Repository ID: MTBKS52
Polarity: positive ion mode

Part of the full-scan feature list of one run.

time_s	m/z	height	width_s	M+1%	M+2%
1056	705.827	2.4e1	4	-	-
1056	197.976	2.0e1	5	-	-
1056	518.470	1.9e1	7	-	-
1056	492.457	1.7e1	4	-	-
1056	326.876	3.2e1	9	-	-
1056	615.558	2.5e1	3	-	-
1056	471.335	1.8e1	4	-	-
1056	506.477	1.7e1	4	-	-
1056	519.468	1.6e1	9	-	-
1057	413.269	4.7e1	10	-	-
1057	698.652	3.2e1	5	-	-
1057	735.787	1.5e1	5	-	-
1057	186.147	4.0e1	3	-	-
1057	530.839	3.4e1	13	-	-
1057	657.605	2.1e1	8	-	-
1057	1181.742	2.0e1	3	-	-
1057	635.514	1.6e1	6	-	-
1058	666.812	4.7e1	3	-	-
1058	631.589	3.1e1	4	-	-
1058	977.795	2.5e1	6	-	-
1058	655.584	2.2e1	4	-	-
1058	508.938	2.1e1	8	-	-
1058	834.715	1.8e1	3	-	-
1058	1106.689	1.8e1	4	-	-
1058	621.615	3.7e1	7	-	-
1058	702.673	3.4e1	5	-	-
1058	587.511	3.3e1	5	-	-
1058	684.635	3.0e1	10	-	-
1058	635.619	2.9e1	3	-	-
1058	841.793	2.7e1	5	-	-
1058	1179.754	1.2e1	4	-	-
1059	1210.724	3.7e1	4	-	-
1059	572.506	2.6e1	4	-	-
1059	839.838	2.4e1	5	-	-
1059	598.833	2.0e1	8	-	-
1059	1217.783	3.7e1	10	-	-
1059	1142.736	3.7e1	5	-	-
1059	623.623	3.4e1	3	-	-
1059	639.665	2.3e1	4	-	-
1059	871.769	2.2e1	7	-	-
